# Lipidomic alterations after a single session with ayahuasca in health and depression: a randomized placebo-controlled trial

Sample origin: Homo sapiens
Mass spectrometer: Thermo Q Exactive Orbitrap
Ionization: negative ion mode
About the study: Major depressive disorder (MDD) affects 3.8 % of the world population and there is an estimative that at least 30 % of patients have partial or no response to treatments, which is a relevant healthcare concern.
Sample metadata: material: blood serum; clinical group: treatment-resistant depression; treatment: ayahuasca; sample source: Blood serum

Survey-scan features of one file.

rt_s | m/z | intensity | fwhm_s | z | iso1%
432 | 448.846 | 7.8e4 | 6 | - | -
432 | 257.103 | 9.2e4 | 27 | - | -
433 | 146.960 | 2.0e5 | 29 | - | -
433 | 470.260 | 1.8e5 | 8 | - | -
433 | 465.335 | 1.4e5 | 38 | - | -
433 | 194.928 | 9.2e4 | 50 | - | -
433 | 146.918 | 8.9e4 | 25 | - | -
433 | 391.315 | 8.8e4 | 11 | - | -
433 | 625.237 | 8.3e4 | 11 | - | -
433 | 412.874 | 8.2e4 | 14 | - | -
433 | 316.925 | 7.7e4 | 11 | - | -
434 | 217.014 | 2.9e5 | 7 | - | -
434 | 130.992 | 1.9e5 | 118 | - | -
434 | 396.983 | 1.0e5 | 29 | - | -
434 | 406.936 | 1.0e5 | 30 | - | -
434 | 549.259 | 8.9e4 | 6 | - | -
434 | 298.156 | 8.7e4 | 50 | - | -
434 | 285.135 | 8.2e4 | 5 | - | -
434 | 225.149 | 8.0e4 | 19 | - | -
435 | 372.865 | 1.0e5 | 25 | - | -
435 | 229.045 | 8.5e4 | 12 | - | -
435 | 465.351 | 7.9e4 | 11 | - | -
435 | 178.095 | 7.8e4 | 18 | - | -
435 | 157.050 | 1.2e5 | 53 | - | -
435 | 259.155 | 9.5e4 | 20 | - | -
435 | 343.176 | 8.7e4 | 16 | - | -
435 | 839.563 | 8.1e4 | 13 | - | -
436 | 318.037 | 9.4e4 | 72 | - | -
436 | 479.323 | 8.9e4 | 8 | - | -
436 | 431.228 | 7.4e4 | 5 | - | -
437 | 211.931 | 7.4e4 | 4 | - | -
438 | 231.943 | 8.6e4 | 12 | - | -
438 | 451.875 | 7.9e4 | 22 | - | -
438 | 217.017 | 1.3e5 | 5 | - | -
438 | 434.932 | 9.2e4 | 16 | - | -
438 | 390.295 | 8.3e4 | 4 | - | -
438 | 122.033 | 7.9e4 | 11 | - | -
438 | 189.007 | 7.7e4 | 7 | - | -
439 | 311.296 | 9.9e4 | 20 | - | -
439 | 147.970 | 7.4e4 | 9 | - | -
440 | 217.013 | 2.4e5 | 9 | - | -
440 | 227.129 | 1.0e5 | 39 | - | -
440 | 286.951 | 8.9e4 | 17 | - | -
440 | 424.856 | 8.3e4 | 16 | - | -
441 | 245.103 | 7.9e4 | 13 | - | -
441 | 146.960 | 1.6e5 | 30 | - | -
441 | 347.878 | 1.2e5 | 16 | - | -
441 | 153.092 | 8.8e4 | 7 | - | -
441 | 469.312 | 8.2e4 | 12 | - | -
442 | 216.917 | 1.3e5 | 29 | - | -
443 | 171.020 | 8.8e4 | 44 | - | -
443 | 214.189 | 7.7e4 | 6 | - | -
443 | 375.202 | 7.6e4 | 6 | - | -
444 | 141.061 | 1.3e5 | 44 | - | -
445 | 229.108 | 7.7e4 | 15 | - | -
446 | 522.239 | 1.1e5 | 48 | - | -
446 | 300.262 | 8.5e4 | 25 | - | -
446 | 512.838 | 8.2e4 | 9 | - | -
446 | 391.305 | 8.2e4 | 12 | - | -
446 | 217.013 | 2.8e5 | 17 | - | -
446 | 269.013 | 9.9e4 | 36 | - | -
446 | 201.030 | 8.5e4 | 4 | - | -
446 | 188.972 | 8.4e4 | 19 | - | -
447 | 465.280 | 1.6e5 | 13 | - | -
447 | 243.160 | 9.9e4 | 69 | - | -
447 | 476.985 | 9.7e4 | 29 | - | -
448 | 257.139 | 1.1e5 | 24 | - | -
448 | 435.861 | 9.7e4 | 7 | - | -
448 | 213.113 | 8.6e4 | 7 | - | -
448 | 845.609 | 8.5e4 | 16 | - | -
448 | 249.150 | 7.6e4 | 13 | - | -
448 | 253.144 | 7.5e4 | 8 | - | -
449 | 380.032 | 3.5e5 | 10 | - | -
449 | 591.280 | 2.4e5 | 7 | 1 | 53
449 | 513.302 | 2.0e5 | 9 | 1 | 38
449 | 355.011 | 1.9e5 | 6 | - | -
449 | 673.432 | 1.1e5 | 5 | - | -
449 | 331.176 | 1.0e5 | 9 | - | -
449 | 159.979 | 9.5e4 | 10 | - | -
449 | 400.306 | 9.0e4 | 4 | - | -
449 | 542.320 | 8.1e4 | 5 | - | -
449 | 420.297 | 4.1e5 | 7 | 1 | 18
449 | 141.023 | 2.9e5 | 52 | - | -
449 | 134.865 | 1.7e5 | 12 | - | -
449 | 417.092 | 1.6e5 | 6 | - | -
449 | 497.315 | 1.2e5 | 10 | - | -
449 | 160.974 | 1.1e5 | 8 | - | -
449 | 341.196 | 8.4e4 | 8 | - | -
449 | 149.009 | 8.4e4 | 13 | - | -
449 | 283.191 | 8.2e4 | 29 | - | -
449 | 270.252 | 7.4e4 | 8 | - | -
450 | 445.258 | 2.2e5 | 5 | - | -
450 | 417.545 | 1.4e5 | 6 | - | -
450 | 127.040 | 1.3e5 | 20 | - | -
450 | 221.999 | 1.0e5 | 35 | - | -
450 | 183.033 | 9.6e4 | 10 | - | -
450 | 104.332 | 8.1e4 | 4 | - | -
451 | 381.032 | 1.3e5 | 7 | - | -
451 | 371.208 | 8.4e4 | 12 | - | -
451 | 215.129 | 1.4e5 | 61 | - | -
451 | 231.087 | 9.3e4 | 88 | - | -
451 | 313.238 | 9.0e4 | 16 | - | -
451 | 233.978 | 8.4e4 | 34 | - | -
451 | 375.166 | 8.3e4 | 16 | - | -
452 | 187.134 | 1.1e5 | 38 | - | -
452 | 163.040 | 9.9e4 | 24 | - | -
452 | 375.202 | 8.6e4 | 8 | - | -
452 | 512.838 | 7.6e4 | 8 | - | -
452 | 597.255 | 7.4e4 | 14 | - | -
453 | 132.923 | 1.3e5 | 25 | - | -
453 | 257.103 | 1.1e5 | 5 | - | -
453 | 274.962 | 7.7e4 | 10 | - | -
453 | 259.119 | 7.5e4 | 20 | - | -
454 | 140.972 | 1.4e5 | 28 | - | -
454 | 127.996 | 1.0e5 | 44 | - | -
454 | 165.041 | 7.9e4 | 15 | - | -
454 | 169.017 | 7.9e4 | 7 | - | -
454 | 209.004 | 1.0e5 | 24 | - | -
454 | 301.129 | 9.2e4 | 7 | - | -
454 | 171.020 | 8.3e4 | 7 | - | -
455 | 229.144 | 9.7e4 | 28 | - | -
456 | 146.960 | 1.5e5 | 32 | - | -
456 | 248.080 | 1.4e5 | 28 | - | -
456 | 140.913 | 1.4e5 | 54 | - | -
456 | 146.971 | 1.3e5 | 16 | - | -
456 | 378.985 | 7.8e4 | 15 | - | -
456 | 457.998 | 7.7e4 | 7 | - | -
457 | 217.088 | 1.2e5 | 33 | - | -
459 | 146.972 | 1.6e5 | 26 | - | -
459 | 424.856 | 9.5e4 | 18 | - | -
459 | 469.885 | 1.7e5 | 20 | - | -
459 | 140.973 | 1.3e5 | 7 | - | -
459 | 216.920 | 1.1e5 | 6 | - | -
459 | 572.804 | 9.6e4 | 18 | - | -
459 | 251.148 | 8.1e4 | 7 | - | -
459 | 230.028 | 7.5e4 | 20 | - | -
461 | 137.061 | 7.5e4 | 8 | - | -
462 | 141.011 | 2.8e5 | 31 | - | -
462 | 146.960 | 1.6e5 | 5 | - | -
462 | 403.197 | 9.8e4 | 18 | - | -
462 | 396.146 | 9.2e4 | 23 | - | -
462 | 412.874 | 8.1e4 | 12 | - | -
463 | 224.023 | 1.0e5 | 7 | - | -
463 | 333.155 | 8.5e4 | 11 | - | -
464 | 356.977 | 9.5e4 | 33 | - | -
464 | 112.002 | 8.4e4 | 19 | - | -
464 | 364.928 | 1.1e5 | 18 | - | -
464 | 290.906 | 8.7e4 | 17 | - | -
464 | 327.254 | 7.8e4 | 17 | - | -
465 | 469.312 | 1.1e5 | 17 | - | -
465 | 343.176 | 9.0e4 | 13 | - | -
465 | 175.097 | 7.9e4 | 12 | - | -
465 | 327.145 | 7.4e4 | 4 | - | -
466 | 252.979 | 1.9e5 | 72 | - | -
466 | 125.900 | 1.6e5 | 15 | - | -
466 | 549.259 | 1.0e5 | 6 | - | -
466 | 246.994 | 9.9e4 | 14 | - | -
467 | 129.019 | 1.1e5 | 42 | - | -
467 | 186.114 | 1.0e5 | 13 | - | -
467 | 372.865 | 9.8e4 | 15 | - | -
467 | 301.166 | 7.7e4 | 14 | - | -
467 | 394.981 | 7.6e4 | 6 | - | -
467 | 300.912 | 7.5e4 | 6 | - | -
467 | 805.439 | 9.8e4 | 5 | - | -
467 | 301.010 | 8.8e4 | 6 | - | -
467 | 298.247 | 7.8e4 | 6 | - | -
467 | 256.958 | 7.6e4 | 17 | - | -
468 | 406.936 | 1.1e5 | 18 | - | -
468 | 259.155 | 8.5e4 | 18 | - | -
469 | 141.012 | 1.7e5 | 9 | - | -
469 | 494.827 | 9.3e4 | 8 | - | -
469 | 654.808 | 8.9e4 | 7 | - | -
470 | 159.102 | 1.1e5 | 15 | - | -
470 | 319.034 | 9.2e4 | 4 | - | -
470 | 508.812 | 8.3e4 | 8 | - | -
470 | 229.045 | 9.4e4 | 18 | - | -
471 | 217.013 | 2.0e5 | 10 | - | -
471 | 216.004 | 1.3e5 | 64 | - | -
471 | 371.170 | 1.1e5 | 8 | - | -
471 | 169.017 | 1.0e5 | 22 | - | -
471 | 293.945 | 8.6e4 | 9 | - | -
471 | 259.119 | 7.7e4 | 8 | - | -
472 | 347.878 | 8.2e4 | 12 | - | -
473 | 141.063 | 1.1e5 | 8 | - | -
473 | 171.020 | 9.5e4 | 12 | - | -
473 | 410.163 | 9.6e4 | 22 | - | -
473 | 381.033 | 9.4e4 | 7 | - | -
473 | 334.993 | 9.3e4 | 4 | - | -
473 | 393.171 | 8.7e4 | 8 | - | -
473 | 218.963 | 7.4e4 | 5 | - | -
474 | 141.022 | 2.7e5 | 17 | - | -
474 | 624.236 | 2.5e5 | 34 | - | -
474 | 332.884 | 1.1e5 | 16 | - | -
474 | 241.144 | 1.0e5 | 94 | - | -
474 | 229.108 | 1.0e5 | 16 | - | -
474 | 172.106 | 9.4e4 | 7 | - | -
474 | 442.980 | 8.5e4 | 7 | - | -
474 | 237.950 | 8.4e4 | 9 | - | -
474 | 471.262 | 8.0e4 | 20 | - | -
474 | 341.196 | 7.7e4 | 19 | - | -
475 | 271.119 | 1.2e5 | 20 | - | -
475 | 255.961 | 9.8e4 | 23 | - | -
475 | 227.129 | 9.6e4 | 33 | - | -
475 | 407.187 | 8.4e4 | 13 | - | -
475 | 417.340 | 8.3e4 | 14 | - | -
475 | 224.023 | 9.6e4 | 10 | - | -
475 | 415.197 | 7.7e4 | 11 | - | -
476 | 155.108 | 1.1e5 | 15 | - | -
476 | 245.103 | 9.5e4 | 9 | - | -
476 | 418.913 | 9.1e4 | 9 | - | -
476 | 122.033 | 8.9e4 | 7 | - | -
476 | 461.240 | 8.7e4 | 12 | - | -
477 | 178.095 | 1.1e5 | 25 | - | -
477 | 241.181 | 1.1e5 | 9 | - | -
477 | 125.043 | 1.0e5 | 57 | - | -
477 | 572.804 | 9.6e4 | 10 | - | -
477 | 337.205 | 8.2e4 | 7 | - | -
478 | 465.046 | 1.5e5 | 5 | - | -
478 | 183.005 | 1.0e5 | 18 | - | -
478 | 131.071 | 1.0e5 | 34 | - | -
478 | 179.071 | 7.9e4 | 7 | - | -
478 | 568.226 | 1.1e5 | 37 | - | -
479 | 157.050 | 1.4e5 | 26 | - | -
479 | 141.092 | 1.1e5 | 55 | - | -
479 | 313.238 | 1.0e5 | 6 | - | -
479 | 323.220 | 1.0e5 | 13 | - | -
480 | 300.262 | 1.4e5 | 17 | - | -
480 | 375.166 | 1.2e5 | 8 | - | -
480 | 598.219 | 9.3e4 | 15 | - | -
480 | 347.171 | 8.5e4 | 6 | - | -
481 | 351.221 | 2.1e5 | 33 | - | -
481 | 125.900 | 1.3e5 | 5 | - | -
481 | 298.247 | 1.0e5 | 9 | - | -
481 | 149.061 | 8.8e4 | 52 | - | -
482 | 659.550 | 4.5e5 | 21 | - | -
482 | 567.224 | 4.0e5 | 32 | - | -
482 | 339.327 | 1.6e5 | 8 | - | -
482 | 778.587 | 1.4e5 | 11 | - | -
482 | 408.869 | 1.2e5 | 7 | - | -
482 | 213.015 | 1.1e5 | 9 | - | -
482 | 190.895 | 9.5e4 | 8 | - | -
482 | 597.255 | 9.4e4 | 8 | - | -
483 | 336.910 | 2.0e5 | 53 | - | -
483 | 270.252 | 1.6e5 | 22 | - | -
483 | 224.993 | 1.3e5 | 14 | - | -
483 | 118.041 | 1.1e5 | 48 | - | -
483 | 186.114 | 1.1e5 | 14 | - | -
483 | 363.202 | 1.0e5 | 9 | - | -
483 | 588.307 | 9.8e4 | 12 | - | -
483 | 358.946 | 9.2e4 | 8 | - | -
483 | 301.011 | 9.1e4 | 4 | - | -
483 | 443.228 | 9.1e4 | 4 | - | -
484 | 549.259 | 1.3e5 | 18 | - | -
484 | 168.030 | 1.2e5 | 74 | - | -
484 | 141.024 | 1.2e5 | 8 | - | -
484 | 485.213 | 1.1e5 | 8 | - | -
484 | 287.045 | 9.8e4 | 18 | - | -
484 | 311.295 | 4.6e5 | 18 | 1 | 27
484 | 125.097 | 1.5e5 | 19 | - | -
484 | 229.144 | 1.0e5 | 23 | - | -
484 | 246.994 | 1.0e5 | 11 | - | -
484 | 529.269 | 8.8e4 | 7 | - | -
484 | 255.124 | 8.8e4 | 12 | - | -
484 | 466.041 | 8.4e4 | 8 | - | -
484 | 187.134 | 7.8e4 | 7 | - | -
485 | 329.160 | 1.4e5 | 20 | - | -
485 | 413.221 | 1.0e5 | 4 | - | -
485 | 255.949 | 1.0e5 | 11 | - | -
485 | 301.078 | 9.3e4 | 23 | - | -
486 | 257.103 | 1.5e5 | 23 | - | -
486 | 474.853 | 1.2e5 | 17 | - | -
486 | 141.008 | 8.2e4 | 5 | - | -
486 | 142.910 | 8.1e4 | 7 | - | -
486 | 217.014 | 2.1e5 | 14 | - | -
486 | 134.865 | 1.7e5 | 4 | - | -
486 | 357.192 | 1.3e5 | 22 | - | -
486 | 229.045 | 1.1e5 | 9 | - | -
486 | 375.203 | 1.1e5 | 15 | - | -
486 | 125.043 | 1.0e5 | 8 | - | -
486 | 445.207 | 8.0e4 | 8 | - | -
487 | 445.266 | 2.1e5 | 5 | - | -
487 | 599.215 | 1.5e5 | 32 | - | -
487 | 283.192 | 1.5e5 | 15 | - | -
487 | 418.913 | 1.4e5 | 8 | - | -
487 | 817.578 | 1.2e5 | 7 | - | -
487 | 383.316 | 1.1e5 | 8 | - | -
487 | 331.176 | 1.0e5 | 23 | - | -
487 | 341.196 | 1.0e5 | 7 | - | -
487 | 217.108 | 1.0e5 | 23 | - | -
488 | 548.257 | 4.2e5 | 40 | - | -
488 | 492.246 | 3.1e5 | 27 | - | -
488 | 431.228 | 1.2e5 | 16 | - | -
488 | 449.098 | 1.1e5 | 13 | - | -
488 | 390.296 | 9.9e4 | 15 | - | -
488 | 403.197 | 9.7e4 | 12 | - | -
488 | 452.073 | 9.5e4 | 12 | - | -
488 | 160.974 | 9.1e4 | 12 | - | -
488 | 274.962 | 7.7e4 | 7 | - | -
489 | 132.923 | 1.5e5 | 33 | - | -
489 | 548.314 | 1.5e5 | 9 | - | -
489 | 140.973 | 1.2e5 | 6 | - | -
489 | 568.225 | 1.2e5 | 4 | - | -
489 | 301.165 | 1.2e5 | 5 | - | -
489 | 440.250 | 1.2e5 | 10 | - | -
489 | 117.072 | 8.8e4 | 7 | - | -
489 | 285.026 | 1.4e5 | 13 | - | -
489 | 341.270 | 1.1e5 | 14 | - | -
490 | 337.311 | 2.8e5 | 6 | - | -
490 | 202.029 | 2.6e5 | 7 | - | -
490 | 414.887 | 2.4e5 | 66 | - | -
490 | 101.061 | 1.5e5 | 38 | - | -
490 | 343.176 | 1.3e5 | 21 | - | -
490 | 173.045 | 1.2e5 | 26 | - | -
490 | 397.331 | 1.1e5 | 13 | - | -
491 | 843.593 | 4.6e5 | 33 | - | -
491 | 141.012 | 2.3e5 | 20 | - | -
491 | 789.612 | 2.1e5 | 30 | - | -
491 | 466.433 | 1.4e5 | 11 | - | -
491 | 681.578 | 1.3e5 | 7 | - | -
491 | 302.999 | 1.1e5 | 7 | - | -
491 | 459.262 | 7.9e4 | 3 | - | -
491 | 242.221 | 3.4e5 | 51 | - | -
491 | 379.252 | 2.9e5 | 9 | - | -
491 | 156.981 | 2.2e5 | 12 | - | -
491 | 569.222 | 1.9e5 | 23 | - | -
491 | 199.045 | 1.6e5 | 40 | - | -
491 | 259.119 | 1.2e5 | 9 | - | -
491 | 315.181 | 1.2e5 | 12 | - | -
491 | 129.019 | 1.0e5 | 7 | - | -
492 | 359.171 | 1.7e5 | 26 | - | -
492 | 390.914 | 1.1e5 | 5 | - | -
492 | 358.946 | 1.0e5 | 13 | - | -
493 | 203.029 | 1.2e5 | 7 | - | -
494 | 253.217 | 2.7e5 | 59 | - | -
494 | 243.160 | 1.8e5 | 8 | - | -
494 | 375.894 | 1.2e5 | 9 | - | -
494 | 301.078 | 1.0e5 | 11 | - | -
494 | 857.518 | 3.9e5 | 6 | - | -
494 | 317.160 | 1.6e5 | 28 | - | -
494 | 621.299 | 1.5e5 | 6 | - | -
494 | 141.092 | 1.5e5 | 7 | - | -
494 | 790.616 | 1.2e5 | 6 | - | -
494 | 168.030 | 1.2e5 | 15 | - | -
494 | 471.262 | 1.1e5 | 6 | - | -
494 | 241.073 | 9.0e4 | 6 | - | -
494 | 441.018 | 8.4e4 | 6 | - | -
495 | 216.992 | 2.6e5 | 3 | - | -
495 | 144.111 | 2.2e5 | 17 | - | -
495 | 113.061 | 1.4e5 | 28 | - | -
495 | 378.059 | 1.3e5 | 7 | - | -
495 | 257.139 | 1.3e5 | 31 | - | -
495 | 397.332 | 1.3e5 | 9 | - | -
496 | 466.337 | 2.5e5 | 8 | - | -
496 | 525.309 | 1.5e5 | 11 | - | -
496 | 287.044 | 1.5e5 | 10 | - | -
496 | 415.233 | 1.3e5 | 22 | - | -
496 | 833.518 | 4.4e5 | 4 | - | -
496 | 201.077 | 2.0e5 | 45 | - | -
496 | 156.005 | 1.6e5 | 9 | - | -
496 | 360.017 | 1.5e5 | 6 | - | -
496 | 858.522 | 1.5e5 | 5 | - | -
496 | 717.462 | 1.5e5 | 10 | - | -
496 | 285.207 | 1.3e5 | 12 | - | -
496 | 394.981 | 1.1e5 | 5 | - | -
497 | 137.027 | 3.7e5 | 5 | - | -
497 | 465.583 | 2.3e5 | 6 | - | -
497 | 180.067 | 2.0e5 | 23 | - | -
497 | 300.262 | 1.5e5 | 19 | - | -
497 | 284.030 | 1.5e5 | 30 | - | -
497 | 479.287 | 1.3e5 | 6 | - | -
497 | 312.299 | 1.2e5 | 10 | - | -
497 | 215.165 | 1.0e5 | 6 | - | -
497 | 343.176 | 9.6e4 | 4 | - | -
498 | 271.119 | 1.8e5 | 23 | - | -
498 | 691.559 | 1.6e5 | 15 | - | -
498 | 213.015 | 1.5e5 | 10 | - | -
498 | 255.124 | 1.5e5 | 7 | - | -
498 | 597.255 | 1.4e5 | 5 | - | -
498 | 434.933 | 1.4e5 | 9 | - | -
498 | 359.208 | 1.3e5 | 10 | - | -
499 | 377.003 | 1.2e5 | 9 | - | -
499 | 473.280 | 1.1e5 | 5 | - | -
499 | 317.197 | 1.1e5 | 7 | - | -
499 | 465.430 | 4.5e5 | 28 | - | -
499 | 485.213 | 1.8e5 | 10 | - | -
499 | 323.221 | 1.4e5 | 4 | - | -
499 | 403.196 | 1.1e5 | 9 | - | -
500 | 211.134 | 2.2e5 | 21 | - | -
500 | 300.081 | 1.7e5 | 22 | - | -
500 | 134.865 | 7.9e4 | 6 | - | -
501 | 763.587 | 2.4e5 | 32 | - | -
501 | 509.358 | 2.3e5 | 13 | - | -
501 | 248.080 | 1.8e5 | 6 | - | -
501 | 241.181 | 1.3e5 | 13 | - | -
501 | 418.913 | 1.2e5 | 6 | - | -
502 | 466.433 | 1.8e5 | 9 | - | -
502 | 187.134 | 1.3e5 | 5 | - | -
502 | 173.082 | 1.2e5 | 27 | - | -
502 | 381.338 | 2.6e5 | 27 | - | -
502 | 431.227 | 1.5e5 | 15 | - | -
